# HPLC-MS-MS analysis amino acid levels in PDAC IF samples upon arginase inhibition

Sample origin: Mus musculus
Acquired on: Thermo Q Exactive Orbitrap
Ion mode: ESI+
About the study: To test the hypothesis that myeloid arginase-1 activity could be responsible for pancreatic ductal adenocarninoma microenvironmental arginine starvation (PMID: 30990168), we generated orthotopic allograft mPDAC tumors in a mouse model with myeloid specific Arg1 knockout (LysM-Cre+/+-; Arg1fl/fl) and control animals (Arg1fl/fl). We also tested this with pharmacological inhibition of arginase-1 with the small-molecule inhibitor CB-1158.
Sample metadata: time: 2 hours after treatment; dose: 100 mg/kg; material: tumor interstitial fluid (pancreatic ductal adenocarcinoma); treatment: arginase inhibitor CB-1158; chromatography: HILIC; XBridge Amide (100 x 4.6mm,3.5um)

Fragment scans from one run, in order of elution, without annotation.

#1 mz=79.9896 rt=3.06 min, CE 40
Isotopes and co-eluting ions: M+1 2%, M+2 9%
+++, over 20%	51.2758

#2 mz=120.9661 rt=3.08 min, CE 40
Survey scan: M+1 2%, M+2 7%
+++, over 20%	74.0722, 74.0786, 75.0756, 116.0897

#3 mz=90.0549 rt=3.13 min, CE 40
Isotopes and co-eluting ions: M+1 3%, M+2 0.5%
+++, over 20%	72.0808, 90.0550

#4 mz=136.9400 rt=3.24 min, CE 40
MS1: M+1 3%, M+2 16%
+++, over 20%	50.9223, 54.7847, 66.5536, 88.4367, 103.2828

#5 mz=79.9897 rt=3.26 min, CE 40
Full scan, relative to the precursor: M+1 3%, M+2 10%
+++, over 20%	53.0220, 58.4180, 65.6321, 66.9291, 70.1126, 70.6274, 70.8570, 70.8608, 71.8660

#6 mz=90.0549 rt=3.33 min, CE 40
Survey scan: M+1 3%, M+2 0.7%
++, 5 to 20%	90.0551
+++, over 20%	72.0808

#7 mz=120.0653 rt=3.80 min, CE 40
+++, over 20%	56.0497, 73.0601, 74.0600, 74.0785, 102.0547, 120.0687

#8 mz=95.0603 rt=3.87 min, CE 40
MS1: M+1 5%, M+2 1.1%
+++, over 20%	54.0342, 95.0605

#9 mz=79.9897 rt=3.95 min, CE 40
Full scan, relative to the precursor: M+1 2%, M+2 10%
+++, over 20%	51.3937, 51.7943, 63.3305

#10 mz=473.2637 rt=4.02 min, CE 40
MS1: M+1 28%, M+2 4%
+++, over 20%	59.0606

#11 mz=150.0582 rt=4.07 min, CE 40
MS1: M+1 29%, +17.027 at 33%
+++, over 20%	56.0497, 88.0757, 104.0524, 112.0960, 132.1022

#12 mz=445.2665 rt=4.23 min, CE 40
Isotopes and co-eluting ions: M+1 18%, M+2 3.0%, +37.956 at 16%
+, up to 5%	89.0596
+++, over 20%	59.0606

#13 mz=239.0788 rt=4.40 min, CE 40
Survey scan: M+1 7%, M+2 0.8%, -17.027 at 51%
+++, over 20%	59.0606

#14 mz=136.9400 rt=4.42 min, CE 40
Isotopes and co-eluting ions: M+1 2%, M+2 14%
+++, over 20%	74.8979, 82.9269, 127.0488

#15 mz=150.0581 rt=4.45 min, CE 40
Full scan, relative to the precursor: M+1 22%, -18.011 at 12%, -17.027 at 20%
+++, over 20%	56.0497, 61.0109, 70.0651, 87.0266, 102.0546, 104.0528, 106.0650, 132.1021, 133.0320

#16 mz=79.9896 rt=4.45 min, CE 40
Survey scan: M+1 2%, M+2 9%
+++, over 20%	54.2865, 64.5195

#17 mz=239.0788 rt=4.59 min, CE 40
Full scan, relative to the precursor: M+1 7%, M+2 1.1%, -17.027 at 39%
+, up to 5%	89.0598
+++, over 20%	59.0607

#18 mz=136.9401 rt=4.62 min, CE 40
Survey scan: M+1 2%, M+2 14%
+++, over 20%	51.1245, 53.3361, 59.4538

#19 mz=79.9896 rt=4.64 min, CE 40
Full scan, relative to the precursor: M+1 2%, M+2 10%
+++, over 20%	53.8030, 77.5011

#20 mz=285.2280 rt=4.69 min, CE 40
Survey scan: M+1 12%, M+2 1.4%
+++, over 20%	59.0606

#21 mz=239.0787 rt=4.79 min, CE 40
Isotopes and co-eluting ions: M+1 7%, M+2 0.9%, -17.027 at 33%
+, up to 5%	89.0598
+++, over 20%	59.0606

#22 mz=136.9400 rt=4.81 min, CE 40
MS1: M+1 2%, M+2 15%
+++, over 20%	57.1115, 63.5727, 66.8632, 68.7984, 77.5126

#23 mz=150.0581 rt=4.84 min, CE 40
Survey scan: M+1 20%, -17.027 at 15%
+++, over 20%	56.0498, 61.0109, 104.0527, 132.1025, 150.0548

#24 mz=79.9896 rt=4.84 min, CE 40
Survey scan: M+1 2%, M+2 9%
+++, over 20%	58.8141, 71.8666

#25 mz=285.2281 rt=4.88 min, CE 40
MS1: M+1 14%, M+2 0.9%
+++, over 20%	59.0606

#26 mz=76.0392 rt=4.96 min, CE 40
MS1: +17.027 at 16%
+++, over 20%	58.0653

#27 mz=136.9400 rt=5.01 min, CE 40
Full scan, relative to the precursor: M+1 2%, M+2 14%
+++, over 20%	51.8917, 63.1136, 66.1790, 75.6399, 110.1223

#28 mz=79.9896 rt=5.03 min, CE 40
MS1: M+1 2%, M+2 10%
+++, over 20%	80.0495

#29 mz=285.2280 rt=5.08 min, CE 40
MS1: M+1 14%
+++, over 20%	59.0607

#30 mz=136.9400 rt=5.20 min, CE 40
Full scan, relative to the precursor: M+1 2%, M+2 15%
+++, over 20%	52.0317
